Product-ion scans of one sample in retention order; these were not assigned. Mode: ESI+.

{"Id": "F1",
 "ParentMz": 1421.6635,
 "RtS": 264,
 "ms2": [[98.9831, 0.07], [196.9613, 0.70], [294.9397, 1.00], [392.9196, 0.62], [394.9184, 0.06], [490.8935, 0.44], [539.0165, 0.05], [588.8729, 0.56], [686.8400, 0.29], [784.8243, 0.21], [882.8081, 0.13], [980.7589, 0.07], [980.8135, 0.06], [1176.7589, 0.07]]}

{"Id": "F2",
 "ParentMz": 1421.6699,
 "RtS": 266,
 "ms2": [[98.9835, 0.09], [196.9602, 0.95], [294.9365, 0.97], [392.9135, 1.00], [441.0298, 0.08], [490.8909, 0.57], [588.8633, 0.49], [686.8485, 0.34], [784.8216, 0.25], [882.7850, 0.13], [882.8170, 0.11], [980.7526, 0.05], [1078.7499, 0.05], [1274.6954, 0.05]]}

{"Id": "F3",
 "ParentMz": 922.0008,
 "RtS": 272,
 "ms2": [[129.1053, 0.05], [234.9167, 0.07], [332.8898, 0.06], [333.6824, 0.05], [339.1393, 0.07], [339.9715, 0.06], [350.8966, 0.19], [430.8629, 0.46], [431.6974, 0.07], [433.2340, 0.05], [448.8632, 0.05], [528.8386, 0.05], [789.9474, 0.05], [922.0143, 1.00]]}

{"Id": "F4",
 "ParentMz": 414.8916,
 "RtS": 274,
 "ms2": [[120.9658, 1.00], [149.1122, 0.03], [155.0902, 0.03], [187.0716, 0.06], [217.1202, 0.04], [218.9444, 0.21], [245.1200, 0.05], [256.9509, 0.06], [268.1434, 0.03], [271.0389, 0.04], [287.1413, 0.03], [336.9114, 0.12], [349.1703, 0.04], [370.1775, 0.03]]}

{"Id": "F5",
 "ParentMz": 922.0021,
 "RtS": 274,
 "ms2": [[136.9425, 0.08], [350.8938, 0.21], [351.8951, 0.04], [371.6561, 0.04], [379.1942, 0.06], [388.1929, 0.06], [430.8620, 0.38], [445.8237, 0.04], [451.7038, 0.04], [528.8401, 0.14], [530.3029, 0.05], [579.2523, 0.04], [788.0663, 0.04], [922.0142, 1.00]]}

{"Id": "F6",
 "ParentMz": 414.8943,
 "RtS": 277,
 "ms2": [[120.9662, 1.00], [149.0641, 0.05], [189.0853, 0.07], [201.1319, 0.04], [207.1366, 0.03], [209.0885, 0.03], [218.9385, 0.16], [220.9162, 0.03], [238.9278, 0.03], [254.9586, 0.04], [286.1411, 0.10], [287.1426, 0.04], [318.8881, 0.08], [336.9069, 0.06]]}

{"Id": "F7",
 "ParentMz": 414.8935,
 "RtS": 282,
 "ms2": [[120.9661, 1.00], [138.9782, 0.05], [149.0598, 0.06], [175.0993, 0.03], [189.0860, 0.06], [214.9659, 0.04], [218.9421, 0.13], [238.9311, 0.13], [254.9522, 0.08], [256.9424, 0.05], [268.1437, 0.06], [299.1387, 0.04], [318.8920, 0.06], [336.9051, 0.20]]}

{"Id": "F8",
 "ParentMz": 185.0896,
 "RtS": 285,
 "ms2": [[111.0860, 0.08], [114.0537, 0.14], [139.0826, 0.06], [140.0688, 0.05], [141.1056, 0.08], [149.0771, 0.06], [155.0510, 0.05], [157.0997, 0.10], [162.8501, 0.05], [162.8948, 0.04], [169.0626, 0.09], [170.0683, 0.08], [183.0775, 0.06], [185.0934, 1.00]]}

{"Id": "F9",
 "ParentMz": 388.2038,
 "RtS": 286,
 "ms2": [[179.1159, 1.00], [180.1194, 0.12], [183.0250, 0.07], [207.1099, 0.58], [208.1125, 0.07], [209.1281, 0.50], [210.1293, 0.15], [238.1573, 0.22], [304.1647, 0.63], [305.1681, 0.19], [316.1634, 0.12], [334.1743, 0.17], [352.1844, 0.07], [388.2069, 0.12]]}

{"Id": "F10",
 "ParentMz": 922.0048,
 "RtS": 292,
 "ms2": [[120.9687, 0.05], [241.0594, 0.05], [332.8878, 0.05], [334.6825, 0.05], [350.8996, 0.11], [429.1932, 0.05], [430.8608, 0.15], [445.8262, 0.15], [448.8828, 0.06], [487.2081, 0.04], [526.7753, 0.05], [533.1726, 0.04], [658.2816, 0.04], [922.0083, 1.00]]}

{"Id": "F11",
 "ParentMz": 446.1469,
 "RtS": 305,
 "ms2": [[152.0559, 1.00], [153.0596, 0.12], [173.1311, 0.10], [194.0683, 0.20], [195.0668, 0.10], [230.0685, 0.09], [230.1225, 0.12], [249.8735, 0.09], [250.8875, 0.09], [267.8788, 0.11], [278.0938, 0.14], [285.8962, 0.22], [296.1025, 0.15], [314.1120, 0.48]]}

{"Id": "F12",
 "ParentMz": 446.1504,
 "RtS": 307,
 "ms2": [[110.0721, 0.14], [152.0571, 1.00], [176.0569, 0.21], [184.0252, 0.07], [194.0654, 0.29], [230.1156, 0.06], [249.8712, 0.11], [260.0790, 0.16], [267.8829, 0.09], [278.0881, 0.13], [285.8926, 0.16], [296.0951, 0.20], [314.1094, 0.33], [315.1127, 0.11]]}

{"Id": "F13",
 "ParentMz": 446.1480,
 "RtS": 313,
 "ms2": [[110.0686, 0.09], [152.0567, 1.00], [153.0577, 0.13], [176.0603, 0.15], [189.0853, 0.09], [194.0651, 0.30], [202.0720, 0.10], [230.0595, 0.11], [260.0750, 0.10], [265.1191, 0.16], [278.0957, 0.09], [285.8923, 0.13], [296.0890, 0.12], [314.1114, 0.70]]}

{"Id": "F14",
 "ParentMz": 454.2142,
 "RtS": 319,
 "ms2": [[136.0765, 0.13], [169.0987, 0.10], [189.0874, 0.15], [239.1209, 0.09], [245.1278, 0.77], [273.1195, 0.35], [275.1373, 0.37], [286.1336, 0.20], [370.1755, 1.00], [371.1752, 0.25], [382.1760, 0.14], [400.1870, 0.37], [418.1992, 0.12], [436.2075, 0.10]]}

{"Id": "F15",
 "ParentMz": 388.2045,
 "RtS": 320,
 "ms2": [[125.0688, 0.11], [179.1178, 1.00], [180.1194, 0.09], [207.1122, 0.57], [208.1154, 0.08], [209.1270, 0.68], [210.1236, 0.12], [238.1506, 0.08], [268.1619, 0.07], [304.1621, 0.80], [305.1655, 0.12], [334.1728, 0.23], [352.1834, 0.08], [388.2029, 0.09]]}

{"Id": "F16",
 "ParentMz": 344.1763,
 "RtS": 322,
 "ms2": [[107.9141, 0.07], [142.0832, 0.08], [143.1127, 0.08], [147.0771, 0.08], [152.0547, 1.00], [153.0413, 0.17], [169.1334, 0.09], [184.0327, 0.10], [189.0864, 0.13], [223.1665, 0.07], [244.1294, 0.22], [280.1182, 0.14], [326.1286, 0.12], [327.1259, 0.07]]}

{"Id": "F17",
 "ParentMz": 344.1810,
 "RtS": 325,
 "ms2": [[110.0719, 0.14], [152.0567, 1.00], [169.1306, 0.26], [183.1161, 0.08], [183.1550, 0.10], [189.0845, 0.17], [197.1277, 0.11], [216.1364, 0.09], [228.1067, 0.11], [244.1263, 0.36], [280.1216, 0.14], [309.1096, 0.08], [331.0123, 0.08], [344.1797, 0.10]]}

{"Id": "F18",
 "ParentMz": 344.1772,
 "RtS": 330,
 "ms2": [[98.9818, 0.11], [113.0369, 0.10], [130.0437, 0.11], [135.0358, 0.12], [136.0717, 0.11], [148.0732, 0.08], [152.0573, 1.00], [153.0424, 0.14], [165.0566, 0.10], [211.1136, 0.12], [244.1301, 0.29], [280.1172, 0.17], [308.1104, 0.10], [338.0039, 0.09]]}

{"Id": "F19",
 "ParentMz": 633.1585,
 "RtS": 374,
 "ms2": [[133.0623, 0.05], [136.0611, 0.72], [137.0633, 0.12], [184.1385, 0.04], [233.0908, 0.03], [268.1025, 1.00], [269.1066, 0.09], [290.0991, 0.04], [331.1516, 0.04], [456.7165, 0.04], [480.2227, 0.04], [486.4143, 0.04], [570.9977, 0.03], [598.2586, 0.04]]}

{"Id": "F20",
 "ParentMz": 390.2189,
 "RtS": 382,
 "ms2": [[136.0611, 0.24], [179.1185, 0.31], [181.1334, 0.90], [207.1131, 0.23], [209.1279, 0.86], [210.1293, 0.14], [211.1445, 0.47], [238.1556, 0.70], [304.1650, 0.31], [306.1806, 1.00], [336.1897, 0.14], [354.2064, 0.27], [372.2139, 0.11], [388.2039, 0.13]]}

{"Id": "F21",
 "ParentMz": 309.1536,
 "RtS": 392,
 "ms2": [[102.0587, 0.05], [127.0885, 0.13], [132.0813, 0.05], [136.0759, 0.04], [150.0718, 0.04], [155.0820, 1.00], [156.0873, 0.11], [183.1120, 0.05], [191.1139, 0.04], [198.0920, 0.04], [226.1370, 0.04], [227.9301, 0.04], [237.0685, 0.04], [287.1253, 0.04]]}

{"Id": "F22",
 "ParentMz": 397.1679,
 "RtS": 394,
 "ms2": [[110.0684, 0.28], [132.0681, 0.21], [155.0827, 0.23], [173.0115, 0.09], [178.1319, 0.15], [187.0544, 0.09], [195.1117, 0.25], [197.0949, 0.27], [201.0874, 0.10], [223.1527, 0.13], [225.0852, 1.00], [243.0988, 0.52], [299.0581, 0.11], [381.1978, 0.14]]}

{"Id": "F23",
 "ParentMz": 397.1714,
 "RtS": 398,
 "ms2": [[98.0969, 0.07], [110.0717, 0.10], [132.0657, 0.14], [155.0801, 0.16], [195.1102, 0.09], [197.0920, 0.25], [198.0935, 0.06], [225.0878, 1.00], [243.0981, 0.20], [246.9128, 0.05], [256.1094, 0.05], [322.1493, 0.05], [380.1942, 0.08], [382.2101, 0.06]]}

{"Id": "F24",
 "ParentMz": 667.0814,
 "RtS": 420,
 "ms2": [[302.2054, 0.07], [332.1243, 0.08], [348.0681, 0.07], [363.1423, 0.07], [477.9904, 0.09], [499.7068, 0.08], [518.7691, 0.09], [540.0212, 0.08], [558.0084, 0.10], [606.7907, 0.08], [622.0267, 1.00], [623.0375, 0.26], [624.0504, 0.14], [665.2932, 0.07]]}

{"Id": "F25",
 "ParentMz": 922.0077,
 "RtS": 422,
 "ms2": [[136.0559, 0.12], [138.0637, 0.08], [155.0867, 0.06], [273.0842, 0.05], [348.0760, 0.10], [526.2534, 0.06], [530.4682, 0.05], [549.3973, 0.06], [653.5215, 0.06], [672.3018, 0.05], [834.3124, 0.05], [851.6591, 0.06], [861.3654, 0.06], [922.0065, 1.00]]}

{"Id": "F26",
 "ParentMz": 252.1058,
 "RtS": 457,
 "ms2": [[110.0664, 0.12], [111.0428, 0.06], [125.0645, 0.17], [126.0775, 0.06], [130.1001, 0.08], [136.0609, 0.26], [154.0694, 0.08], [167.1260, 0.08], [176.0947, 0.06], [193.0114, 0.06], [193.0368, 0.07], [194.1326, 0.20], [195.1121, 1.00], [233.0835, 0.08]]}

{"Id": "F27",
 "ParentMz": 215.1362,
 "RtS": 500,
 "ms2": [[106.0735, 0.06], [112.1111, 0.11], [113.0335, 0.07], [116.0672, 0.08], [125.0706, 1.00], [126.0747, 0.08], [136.0604, 0.08], [151.1260, 0.09], [153.0681, 0.09], [166.1218, 0.06], [173.1093, 0.15], [195.0806, 0.11], [196.0740, 0.08], [213.1075, 0.08]]}

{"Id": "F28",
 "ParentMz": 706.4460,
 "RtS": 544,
 "ms2": [[136.0614, 0.15], [201.1233, 0.03], [217.0849, 0.02], [229.1602, 0.04], [263.0919, 0.02], [268.1327, 0.03], [302.1081, 0.02], [325.1461, 0.02], [348.0706, 0.26], [360.1369, 0.02], [360.1811, 0.03], [704.3520, 0.03], [704.4510, 0.05], [706.4543, 1.00]]}

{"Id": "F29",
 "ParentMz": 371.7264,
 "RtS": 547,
 "ms2": [[118.0855, 0.22], [127.0847, 0.35], [155.0813, 0.86], [183.1487, 0.58], [184.1525, 0.16], [195.1474, 0.24], [211.1447, 0.27], [217.1335, 0.30], [231.1694, 0.14], [245.1240, 0.15], [274.1546, 0.28], [284.1377, 1.00], [302.1505, 0.21], [370.2123, 0.16]]}

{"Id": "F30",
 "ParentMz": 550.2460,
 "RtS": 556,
 "ms2": [[116.0745, 0.11], [136.0764, 1.00], [137.0805, 0.17], [155.0804, 0.12], [197.1263, 0.18], [205.0917, 0.11], [223.1074, 0.22], [225.1218, 0.23], [226.1547, 0.23], [229.1557, 0.12], [230.1131, 0.21], [239.1014, 0.21], [241.0801, 0.15], [351.1925, 0.12]]}

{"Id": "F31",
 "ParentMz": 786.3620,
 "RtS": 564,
 "ms2": [[213.0860, 0.61], [214.0889, 0.05], [229.1542, 1.00], [230.1573, 0.14], [247.1048, 0.04], [284.1225, 0.28], [285.1259, 0.05], [300.1920, 0.06], [487.1795, 0.33], [488.1838, 0.06], [512.2708, 0.17], [530.2285, 0.06], [558.2194, 0.12], [559.2209, 0.04]]}

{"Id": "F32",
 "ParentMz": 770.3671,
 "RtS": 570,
 "ms2": [[199.1055, 0.31], [217.1347, 0.46], [227.1039, 0.50], [229.1161, 0.25], [229.1534, 0.22], [245.1117, 0.69], [247.1274, 0.17], [280.1328, 0.18], [326.1740, 0.18], [344.1803, 1.00], [345.1890, 0.21], [382.1767, 0.16], [489.2388, 0.18], [588.3014, 0.23]]}

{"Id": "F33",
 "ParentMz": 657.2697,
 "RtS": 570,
 "ms2": [[120.0785, 0.08], [136.0596, 0.08], [157.0960, 0.12], [167.0824, 0.06], [185.0925, 0.25], [229.1256, 0.06], [235.0936, 0.32], [263.1364, 0.17], [298.1387, 0.06], [314.1328, 0.13], [332.1447, 1.00], [333.1506, 0.13], [378.2013, 0.12], [379.2168, 0.06]]}

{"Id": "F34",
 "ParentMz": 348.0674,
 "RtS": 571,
 "ms2": [[97.0304, 0.11], [136.0615, 1.00], [137.0678, 0.15], [144.0116, 0.07], [152.0583, 0.24], [156.0881, 0.08], [156.1070, 0.09], [159.0955, 0.14], [186.0374, 0.07], [188.0732, 0.11], [206.1059, 0.07], [245.1302, 0.07], [257.1239, 0.09], [332.1444, 0.07]]}

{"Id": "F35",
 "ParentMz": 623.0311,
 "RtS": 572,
 "ms2": [[289.9411, 0.06], [331.9526, 0.10], [351.9585, 0.10], [393.9680, 0.19], [413.9761, 0.12], [415.9731, 0.12], [455.9869, 0.16], [457.9890, 0.06], [475.9934, 0.19], [477.9886, 0.36], [540.0047, 0.87], [541.0084, 0.11], [558.0136, 0.30], [623.0305, 1.00]]}

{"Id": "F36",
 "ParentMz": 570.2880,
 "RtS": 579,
 "ms2": [[120.0805, 0.03], [126.0564, 0.06], [136.0619, 0.10], [167.1185, 0.03], [183.1119, 0.05], [195.1122, 0.06], [225.1214, 0.06], [230.1076, 0.03], [263.1386, 1.00], [264.1393, 0.14], [308.1585, 0.04], [360.1910, 0.86], [361.1927, 0.14], [362.1985, 0.03]]}

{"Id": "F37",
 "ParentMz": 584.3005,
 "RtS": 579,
 "ms2": [[120.0793, 0.16], [152.0552, 0.07], [165.0953, 0.07], [170.1215, 0.07], [181.0980, 0.10], [183.1506, 0.13], [209.0895, 0.08], [211.1383, 0.07], [217.1306, 0.15], [229.1548, 1.00], [230.1609, 0.10], [261.0858, 0.11], [360.1871, 0.18], [376.2258, 0.14]]}

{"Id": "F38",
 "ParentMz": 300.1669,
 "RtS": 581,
 "ms2": [[112.0364, 0.07], [112.1074, 0.06], [119.0939, 0.09], [124.0771, 0.16], [130.0640, 1.00], [131.0670, 0.17], [142.1211, 0.07], [152.0702, 0.12], [159.0881, 0.09], [182.1216, 0.06], [197.0735, 0.07], [211.0570, 0.09], [213.9970, 0.07], [254.0965, 0.07]]}

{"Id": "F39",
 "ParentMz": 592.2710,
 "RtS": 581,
 "ms2": [[136.0757, 0.17], [157.0996, 0.10], [201.1178, 0.15], [234.9984, 0.10], [235.0945, 0.10], [239.1352, 0.10], [269.1133, 0.14], [344.1195, 0.12], [349.1532, 0.10], [427.2168, 0.11], [445.2050, 0.56], [446.2157, 0.15], [478.2061, 0.11], [592.2744, 1.00]]}

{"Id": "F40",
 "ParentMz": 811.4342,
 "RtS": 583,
 "ms2": [[136.0722, 0.06], [147.0758, 0.08], [169.1332, 0.33], [183.1528, 0.06], [197.1288, 0.08], [244.1278, 1.00], [245.1263, 0.15], [254.0823, 0.05], [372.1849, 0.06], [440.2524, 0.08], [469.2447, 0.09], [540.3126, 0.06], [568.3101, 0.10], [569.3052, 0.06]]}

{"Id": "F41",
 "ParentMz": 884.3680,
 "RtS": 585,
 "ms2": [[136.0618, 0.31], [244.1308, 0.09], [282.1354, 0.06], [427.1620, 0.06], [472.2189, 0.06], [524.1831, 0.06], [540.1838, 0.07], [608.3011, 0.06], [622.2549, 0.08], [679.2792, 0.07], [737.3203, 0.09], [738.3016, 0.06], [882.3634, 0.10], [884.3762, 1.00]]}

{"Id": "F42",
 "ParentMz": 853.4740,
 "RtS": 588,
 "ms2": [[183.1489, 1.00], [211.1421, 0.46], [217.1323, 0.15], [266.1117, 0.51], [324.2295, 0.19], [385.1855, 0.58], [413.1816, 0.83], [414.1889, 0.17], [441.3068, 0.34], [482.2511, 0.18], [510.2323, 0.45], [595.3221, 0.40], [623.3260, 0.51], [736.4153, 0.16]]}

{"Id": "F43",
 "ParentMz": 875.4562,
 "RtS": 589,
 "ms2": [[136.0608, 0.14], [169.1347, 0.08], [185.0993, 0.09], [316.1471, 0.09], [318.1674, 0.08], [360.1955, 0.08], [404.1160, 0.10], [454.1690, 0.09], [542.2645, 0.10], [574.1251, 0.08], [628.2671, 0.09], [661.2229, 0.09], [776.3964, 0.14], [875.4594, 1.00]]}

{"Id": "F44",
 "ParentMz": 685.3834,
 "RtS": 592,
 "ms2": [[120.0828, 0.05], [197.1277, 0.04], [313.1213, 0.05], [326.1015, 0.06], [327.1379, 0.08], [360.2006, 0.07], [394.2295, 0.04], [426.1987, 0.04], [429.2494, 0.05], [473.2819, 0.05], [572.3096, 0.22], [622.0323, 0.20], [623.0486, 0.05], [685.3910, 1.00]]}

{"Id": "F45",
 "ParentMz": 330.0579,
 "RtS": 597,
 "ms2": [[98.9865, 0.06], [101.0509, 0.05], [105.0369, 0.06], [115.0857, 0.08], [122.0655, 0.05], [136.0619, 1.00], [137.0658, 0.14], [148.0661, 0.05], [149.0586, 0.07], [164.0232, 0.05], [181.0605, 0.06], [211.0719, 0.05], [215.0895, 0.06], [330.0556, 0.11]]}

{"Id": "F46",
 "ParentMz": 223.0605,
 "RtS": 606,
 "ms2": [[103.0553, 0.18], [111.0536, 0.25], [122.0720, 0.22], [134.0720, 0.19], [135.0929, 0.30], [162.0520, 0.19], [164.0138, 0.18], [176.0736, 0.17], [179.1250, 0.21], [190.9953, 0.48], [192.0340, 0.17], [207.0309, 1.00], [207.1438, 0.17], [209.0134, 0.49]]}

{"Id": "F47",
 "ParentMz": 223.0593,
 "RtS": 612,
 "ms2": [[121.1051, 0.30], [136.0655, 0.33], [137.0704, 0.80], [139.0856, 0.32], [160.1201, 0.38], [169.0587, 0.31], [180.1410, 0.34], [181.1346, 0.46], [183.0751, 0.30], [191.0057, 0.90], [207.0343, 1.00], [208.1407, 0.31], [209.0111, 0.90], [216.9799, 0.29]]}

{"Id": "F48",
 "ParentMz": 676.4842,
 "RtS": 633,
 "ms2": [[136.0610, 0.28], [225.2203, 0.13], [235.1328, 0.11], [268.2590, 0.11], [299.2592, 0.11], [333.1691, 0.12], [348.1407, 0.12], [349.1982, 0.11], [377.1375, 0.12], [511.1642, 0.12], [535.4720, 1.00], [536.4743, 0.44], [537.4813, 0.18], [538.4923, 0.17]]}

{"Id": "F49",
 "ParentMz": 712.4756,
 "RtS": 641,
 "ms2": [[149.1299, 0.08], [164.0069, 0.30], [177.1634, 0.07], [265.2520, 0.10], [280.2642, 0.13], [413.2145, 0.06], [437.1960, 0.17], [549.4871, 0.22], [571.4853, 0.17], [572.4780, 0.06], [573.4814, 0.09], [575.5013, 1.00], [669.4506, 0.11], [712.4855, 0.21]]}

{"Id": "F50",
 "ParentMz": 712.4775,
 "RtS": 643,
 "ms2": [[120.9662, 0.17], [121.0834, 0.06], [121.1017, 0.07], [164.0072, 0.22], [247.2413, 0.07], [265.2513, 0.07], [280.2612, 0.11], [395.2432, 0.06], [413.1959, 0.09], [549.4886, 0.25], [571.4717, 0.21], [575.5048, 1.00], [669.4369, 0.12], [712.4758, 0.12]]}

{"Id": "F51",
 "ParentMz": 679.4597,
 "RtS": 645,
 "ms2": [[100.1165, 0.05], [237.2215, 0.05], [267.2438, 0.05], [270.2454, 0.05], [280.2594, 0.06], [293.1210, 0.05], [299.2654, 0.08], [535.4711, 0.33], [536.4844, 0.17], [537.4902, 0.29], [538.4910, 0.12], [591.2917, 0.09], [677.4401, 0.05], [679.4614, 1.00]]}

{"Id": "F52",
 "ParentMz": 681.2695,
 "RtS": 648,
 "ms2": [[110.1087, 0.05], [114.9306, 0.05], [148.0561, 0.06], [243.1252, 0.05], [284.9950, 0.06], [536.4794, 0.08], [537.4834, 0.32], [538.4912, 0.20], [539.5193, 0.09], [591.2864, 0.18], [635.2697, 0.10], [679.2329, 0.08], [679.4573, 0.30], [681.2718, 1.00]]}

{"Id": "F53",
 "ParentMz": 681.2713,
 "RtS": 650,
 "ms2": [[110.0897, 0.06], [136.0752, 0.08], [286.2419, 0.07], [436.1087, 0.07], [437.2083, 0.06], [537.5035, 0.22], [538.4936, 0.16], [591.2840, 0.21], [592.2771, 0.15], [635.2801, 0.26], [678.2493, 0.06], [679.2088, 0.06], [679.4595, 0.10], [681.2769, 1.00]]}

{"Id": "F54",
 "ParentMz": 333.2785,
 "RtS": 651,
 "ms2": [[149.0604, 0.24], [205.2010, 0.09], [207.0292, 0.18], [223.0619, 0.25], [225.0439, 1.00], [226.0391, 0.30], [227.0553, 0.10], [234.1492, 0.10], [277.1740, 0.10], [281.0600, 0.11], [282.0469, 0.09], [299.0641, 0.33], [300.0714, 0.09], [331.2142, 0.10]]}

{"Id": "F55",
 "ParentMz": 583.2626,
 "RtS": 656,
 "ms2": [[116.0569, 0.68], [121.0190, 0.82], [166.0914, 0.74], [197.1294, 0.68], [197.1911, 0.68], [245.1098, 0.96], [281.1490, 0.65], [291.0912, 1.00], [362.9990, 0.70], [365.1220, 0.84], [538.2552, 0.65], [558.0507, 0.88], [579.3362, 0.65], [581.3411, 0.84]]}

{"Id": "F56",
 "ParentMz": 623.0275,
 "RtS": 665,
 "ms2": [[289.9433, 0.08], [331.9517, 0.10], [351.9609, 0.09], [393.9711, 0.31], [413.9775, 0.15], [415.9728, 0.10], [455.9884, 0.18], [457.9837, 0.08], [475.9948, 0.23], [477.9909, 0.36], [540.0056, 1.00], [541.0054, 0.10], [558.0165, 0.28], [623.0311, 0.95]]}

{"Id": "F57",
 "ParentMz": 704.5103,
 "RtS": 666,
 "ms2": [[109.0996, 0.13], [123.1176, 0.10], [173.0775, 0.08], [244.0110, 0.07], [266.0782, 0.07], [302.1435, 0.07], [337.2430, 0.09], [408.1881, 0.09], [561.4882, 0.34], [562.4675, 0.15], [562.5128, 0.16], [563.5079, 1.00], [564.5090, 0.29], [565.5096, 0.12]]}

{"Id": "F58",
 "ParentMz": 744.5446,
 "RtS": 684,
 "ms2": [[111.1209, 0.04], [121.0972, 0.04], [123.1119, 0.04], [148.0579, 0.04], [236.0491, 0.05], [265.2499, 0.14], [308.2938, 0.05], [313.2105, 0.04], [462.2716, 0.04], [589.5301, 0.05], [590.5229, 0.06], [603.5334, 1.00], [604.5382, 0.44], [605.5458, 0.11]]}

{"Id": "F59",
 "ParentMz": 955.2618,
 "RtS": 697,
 "ms2": [[103.0817, 0.16], [147.1013, 0.11], [164.0079, 0.14], [213.1661, 0.10], [477.2971, 0.10], [549.4897, 0.26], [550.4729, 0.10], [554.0077, 1.00], [554.9916, 0.17], [712.5035, 0.12], [734.4773, 0.21], [735.4719, 0.26], [952.3427, 0.12], [955.2693, 0.39]]}

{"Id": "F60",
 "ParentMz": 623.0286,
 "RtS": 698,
 "ms2": [[269.9392, 0.07], [289.9412, 0.06], [331.9542, 0.09], [351.9614, 0.10], [393.9682, 0.21], [413.9746, 0.19], [415.9704, 0.14], [455.9878, 0.19], [475.9933, 0.22], [477.9875, 0.36], [540.0041, 0.92], [541.0074, 0.09], [558.0179, 0.33], [623.0322, 1.00]]}

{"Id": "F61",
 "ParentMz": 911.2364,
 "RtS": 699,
 "ms2": [[103.0756, 0.14], [132.0620, 0.19], [133.0885, 0.08], [147.1007, 0.08], [222.1116, 0.09], [299.2536, 0.24], [300.0675, 0.08], [327.2883, 0.17], [551.5229, 0.07], [552.5083, 0.10], [554.0072, 1.00], [555.0055, 0.13], [575.4984, 0.14], [604.5360, 0.08]]}

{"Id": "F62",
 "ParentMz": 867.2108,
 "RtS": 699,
 "ms2": [[103.0737, 0.05], [239.2309, 0.04], [299.2517, 0.05], [549.4812, 0.04], [554.0072, 1.00], [555.0038, 0.20], [556.0181, 0.05], [563.5151, 0.05], [564.5194, 0.05], [565.4874, 0.17], [588.5510, 0.04], [642.0552, 0.07], [865.3326, 0.04], [867.2205, 0.17]]}

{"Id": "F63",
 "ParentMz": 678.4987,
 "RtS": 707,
 "ms2": [[125.1348, 0.04], [137.1344, 0.08], [151.1484, 0.06], [207.2108, 0.04], [239.2357, 0.08], [282.2829, 0.06], [299.2532, 0.10], [300.2521, 0.04], [535.4715, 0.04], [536.4830, 0.05], [537.4869, 1.00], [538.4868, 0.28], [539.4928, 0.04], [551.3300, 0.04]]}

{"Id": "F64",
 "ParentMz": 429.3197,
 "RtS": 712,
 "ms2": [[109.1032, 0.07], [135.1166, 0.08], [150.0842, 0.07], [165.0477, 0.07], [176.0374, 0.09], [190.0699, 0.07], [195.1720, 0.07], [235.2012, 0.11], [253.1510, 0.07], [298.1661, 0.09], [319.2886, 0.08], [427.2082, 0.12], [427.2526, 0.10], [429.3181, 1.00]]}

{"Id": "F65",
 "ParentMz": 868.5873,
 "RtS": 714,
 "ms2": [[115.0349, 0.09], [117.0941, 0.08], [145.0490, 0.12], [285.2421, 0.79], [286.2393, 0.13], [299.2571, 0.88], [300.2643, 0.14], [509.4555, 1.00], [510.4558, 0.39], [511.4682, 0.13], [537.2372, 0.08], [563.5024, 0.13], [564.5039, 0.14], [565.4756, 0.15]]}

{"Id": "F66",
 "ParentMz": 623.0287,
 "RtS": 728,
 "ms2": [[125.9913, 0.06], [289.9410, 0.09], [331.9539, 0.11], [351.9591, 0.11], [393.9711, 0.21], [413.9786, 0.14], [415.9727, 0.12], [455.9865, 0.19], [475.9900, 0.18], [477.9883, 0.32], [540.0066, 0.86], [541.0070, 0.13], [558.0152, 0.28], [623.0319, 1.00]]}

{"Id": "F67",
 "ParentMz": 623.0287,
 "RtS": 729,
 "ms2": [[331.9530, 0.17], [351.9576, 0.08], [373.9624, 0.08], [393.9694, 0.30], [413.9743, 0.16], [415.9698, 0.14], [455.9853, 0.23], [457.9792, 0.08], [475.9926, 0.27], [477.9884, 0.44], [540.0043, 0.88], [541.0117, 0.08], [558.0149, 0.24], [623.0316, 1.00]]}

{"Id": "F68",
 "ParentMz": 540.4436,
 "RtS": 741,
 "ms2": [[133.0861, 0.20], [176.1201, 0.08], [177.1149, 0.11], [254.2518, 0.09], [256.2607, 0.08], [281.2954, 0.25], [282.2795, 1.00], [283.2809, 0.39], [299.3049, 0.18], [311.1089, 0.11], [327.2030, 0.22], [461.2779, 0.09], [462.2738, 0.13], [505.1448, 0.09]]}

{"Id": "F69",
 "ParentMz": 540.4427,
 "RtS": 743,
 "ms2": [[133.0834, 0.15], [282.2788, 1.00], [283.0280, 0.06], [283.2886, 0.21], [285.0247, 0.10], [299.3151, 0.08], [300.3079, 0.14], [327.1450, 0.07], [327.2026, 0.13], [379.0542, 0.09], [461.2816, 0.12], [462.2803, 0.08], [463.3030, 0.07], [485.3114, 0.08]]}

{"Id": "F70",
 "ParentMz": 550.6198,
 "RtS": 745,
 "ms2": [[97.0657, 0.02], [109.0633, 0.02], [136.0825, 0.02], [183.1043, 0.02], [196.1005, 0.02], [241.2194, 0.02], [256.0371, 0.02], [266.1174, 0.02], [298.3482, 0.04], [347.1728, 0.02], [355.0774, 0.02], [450.3478, 0.02], [455.2697, 0.02], [550.6267, 1.00]]}

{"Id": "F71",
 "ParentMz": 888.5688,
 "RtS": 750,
 "ms2": [[145.0477, 0.02], [217.9900, 0.02], [221.2296, 0.02], [299.2592, 0.13], [300.2587, 0.06], [300.3272, 0.02], [301.2664, 0.05], [368.0785, 0.03], [523.4824, 0.03], [524.4826, 0.02], [525.4841, 0.03], [645.3446, 0.16], [646.3491, 0.06], [888.5726, 1.00]]}

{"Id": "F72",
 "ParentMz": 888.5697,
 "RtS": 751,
 "ms2": [[207.2154, 0.02], [299.2544, 0.13], [300.2595, 0.14], [301.2567, 0.11], [523.4921, 0.02], [524.4700, 0.04], [525.4667, 0.07], [525.5118, 0.04], [526.4915, 0.03], [645.3453, 0.33], [646.3532, 0.09], [647.3442, 0.04], [886.6998, 0.03], [888.5754, 1.00]]}

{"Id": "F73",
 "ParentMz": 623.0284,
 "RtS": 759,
 "ms2": [[289.9469, 0.09], [331.9517, 0.13], [351.9615, 0.10], [393.9691, 0.25], [413.9768, 0.14], [415.9725, 0.09], [455.9882, 0.19], [457.9764, 0.10], [475.9899, 0.19], [477.9890, 0.29], [540.0073, 0.81], [541.0039, 0.10], [558.0199, 0.30], [623.0319, 1.00]]}

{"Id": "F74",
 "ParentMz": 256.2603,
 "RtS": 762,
 "ms2": [[96.0812, 0.09], [102.0914, 0.07], [116.1020, 0.07], [128.0415, 0.06], [136.0317, 0.07], [137.0975, 0.09], [142.1259, 0.07], [147.0896, 0.10], [185.1107, 0.07], [193.0816, 0.07], [200.1229, 0.06], [211.1220, 0.09], [212.1214, 0.06], [256.2636, 1.00]]}

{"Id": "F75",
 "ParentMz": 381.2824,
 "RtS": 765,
 "ms2": [[112.0743, 0.21], [126.0923, 0.11], [180.1041, 0.41], [205.0839, 0.09], [208.0956, 0.11], [225.1579, 0.14], [234.1159, 0.24], [250.1425, 0.09], [263.1717, 0.08], [291.1687, 0.68], [308.1892, 0.09], [336.2274, 0.88], [337.2402, 0.14], [381.2834, 1.00]]}

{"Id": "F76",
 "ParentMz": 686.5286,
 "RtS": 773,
 "ms2": [[109.1039, 0.20], [133.0858, 0.26], [135.1141, 0.18], [149.0458, 0.34], [223.0649, 0.22], [225.0466, 0.23], [239.0945, 0.19], [255.2762, 0.25], [285.0285, 0.23], [341.0187, 0.22], [355.0694, 0.63], [360.0457, 0.21], [361.0125, 0.18], [549.4878, 1.00]]}

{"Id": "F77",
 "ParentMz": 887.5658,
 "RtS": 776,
 "ms2": [[112.0839, 0.05], [161.1187, 0.05], [163.0614, 0.04], [251.1895, 0.05], [252.0964, 0.05], [299.2575, 0.24], [300.2629, 0.16], [337.2285, 0.05], [486.2363, 0.05], [524.4773, 0.09], [525.4747, 0.05], [645.3484, 0.05], [646.3535, 0.08], [887.5697, 1.00]]}

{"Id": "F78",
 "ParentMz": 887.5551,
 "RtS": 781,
 "ms2": [[120.9703, 0.39], [169.0413, 0.30], [173.0114, 0.30], [225.1267, 0.32], [251.1387, 0.37], [265.0877, 0.31], [299.0674, 0.33], [299.2632, 1.00], [300.2650, 0.85], [421.3188, 0.39], [524.4761, 0.97], [561.1355, 0.42], [592.4905, 0.29], [645.3245, 0.52]]}

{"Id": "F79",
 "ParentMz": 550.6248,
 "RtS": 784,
 "ms2": [[99.0464, 0.05], [103.1200, 0.06], [107.0880, 0.04], [202.1045, 0.05], [235.1061, 0.05], [251.0386, 0.05], [272.1122, 0.05], [295.1596, 0.05], [330.3174, 0.06], [366.1512, 0.05], [463.1924, 0.05], [506.2200, 0.07], [548.6288, 0.05], [550.6281, 1.00]]}

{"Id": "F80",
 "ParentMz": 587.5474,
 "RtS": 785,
 "ms2": [[116.0705, 0.07], [132.9869, 0.07], [138.0907, 0.07], [184.0697, 0.07], [219.0218, 0.06], [227.1762, 0.07], [285.0000, 0.10], [288.0649, 0.07], [313.9783, 0.06], [325.1420, 0.07], [388.1240, 0.06], [450.3520, 0.07], [585.2524, 0.09], [587.5466, 1.00]]}

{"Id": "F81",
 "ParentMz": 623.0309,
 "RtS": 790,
 "ms2": [[125.9920, 0.07], [329.9573, 0.09], [331.9555, 0.13], [351.9648, 0.15], [393.9674, 0.19], [413.9805, 0.09], [415.9658, 0.19], [455.9874, 0.14], [475.9902, 0.22], [477.9914, 0.31], [540.0034, 1.00], [541.0029, 0.11], [558.0141, 0.35], [623.0293, 0.97]]}

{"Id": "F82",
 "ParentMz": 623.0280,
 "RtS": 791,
 "ms2": [[289.9466, 0.10], [331.9502, 0.06], [352.9447, 0.10], [393.9731, 0.17], [413.9743, 0.06], [415.9882, 0.08], [455.9901, 0.30], [475.9944, 0.16], [477.9914, 0.30], [540.0104, 0.62], [541.0056, 0.11], [558.0139, 0.33], [559.0253, 0.06], [623.0313, 1.00]]}

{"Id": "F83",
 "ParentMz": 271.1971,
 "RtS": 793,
 "ms2": [[123.0428, 0.06], [140.1060, 0.13], [162.1119, 0.05], [167.1189, 0.13], [168.1045, 0.25], [169.0915, 0.13], [170.0984, 0.06], [187.1102, 0.05], [207.1433, 0.09], [212.1389, 0.06], [224.1266, 0.11], [225.1614, 1.00], [226.1464, 0.39], [230.1460, 0.06]]}

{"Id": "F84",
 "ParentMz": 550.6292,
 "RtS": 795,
 "ms2": [[156.0308, 0.06], [159.1184, 0.08], [247.1976, 0.07], [250.0855, 0.07], [279.1782, 0.07], [283.1833, 0.06], [291.1192, 0.06], [298.3659, 0.07], [305.1466, 0.07], [324.1847, 0.08], [367.2200, 0.07], [438.1629, 0.13], [547.3221, 0.08], [550.6265, 1.00]]}

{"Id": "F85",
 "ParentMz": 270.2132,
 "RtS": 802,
 "ms2": [[107.0833, 0.05], [121.1025, 0.05], [140.1072, 0.15], [167.0695, 0.09], [167.1198, 0.08], [168.1048, 0.25], [169.0830, 0.09], [180.1351, 0.05], [207.1465, 0.07], [208.1509, 0.11], [225.1240, 0.06], [225.1591, 1.00], [226.1637, 0.24], [270.2128, 0.12]]}

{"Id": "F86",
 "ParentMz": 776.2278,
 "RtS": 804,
 "ms2": [[167.0551, 0.13], [223.0635, 0.36], [225.0436, 0.16], [281.0511, 0.13], [285.0091, 0.27], [299.0614, 0.61], [300.0613, 0.17], [355.0684, 1.00], [356.0680, 0.34], [357.0647, 0.24], [359.0290, 0.52], [360.0289, 0.17], [371.1007, 0.31], [429.0888, 0.24]]}

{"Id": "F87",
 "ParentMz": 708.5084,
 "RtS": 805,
 "ms2": [[192.1618, 0.07], [439.2016, 0.11], [495.2660, 0.63], [496.2675, 0.22], [497.2628, 0.07], [549.5152, 0.07], [551.3289, 0.83], [552.3256, 0.32], [607.3912, 0.72], [608.3922, 0.53], [609.4145, 0.08], [663.4501, 1.00], [664.4556, 0.30], [665.4566, 0.09]]}

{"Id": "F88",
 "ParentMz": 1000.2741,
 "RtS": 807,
 "ms2": [[223.0623, 0.20], [285.0081, 0.13], [297.0830, 0.13], [299.0630, 0.37], [300.0621, 0.15], [355.0699, 1.00], [356.0690, 0.39], [357.0698, 0.26], [359.0271, 0.33], [371.1010, 0.45], [372.1014, 0.13], [373.0999, 0.14], [429.0880, 0.30], [445.1215, 0.22]]}

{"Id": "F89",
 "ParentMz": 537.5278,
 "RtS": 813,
 "ms2": [[141.0552, 0.04], [178.1360, 0.05], [217.1235, 0.06], [263.0154, 0.04], [281.2955, 0.15], [282.2779, 1.00], [283.2836, 0.13], [284.2830, 0.07], [299.3105, 0.13], [300.3126, 0.05], [331.1097, 0.04], [348.1121, 0.05], [367.2183, 0.04], [461.2660, 0.04]]}

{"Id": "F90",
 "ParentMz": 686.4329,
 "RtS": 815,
 "ms2": [[161.0221, 0.04], [195.0928, 0.04], [219.0246, 0.04], [299.2646, 0.04], [385.0999, 0.05], [397.2231, 0.06], [413.1590, 0.07], [446.0598, 0.05], [449.1709, 0.05], [458.1316, 0.04], [569.2062, 0.05], [639.3313, 0.05], [683.5251, 0.06], [686.4377, 1.00]]}

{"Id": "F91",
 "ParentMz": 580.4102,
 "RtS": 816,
 "ms2": [[96.0783, 0.40], [176.0017, 0.38], [182.1903, 0.39], [185.0951, 0.41], [215.1357, 0.38], [237.1112, 0.38], [239.0942, 0.36], [281.2991, 0.43], [282.2756, 0.63], [288.1604, 0.53], [315.2402, 0.39], [380.2459, 1.00], [492.1673, 0.39], [578.6542, 0.53]]}

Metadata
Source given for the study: Colostethus panamansis
Instrument: maXis
Study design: Bacterial isolates cultured from the skin of Panamanian rocket frogs were extracted and profiled by LC-MS/MS to map metabolites onto a 3D frog model. Isolates come from dorsal and ventral body regions of four frogs. Controls include an R2A medium blank and pure compounds.
Setting: ventral skin
Medium: R2A broth
Extract: ethyl acetate
Title: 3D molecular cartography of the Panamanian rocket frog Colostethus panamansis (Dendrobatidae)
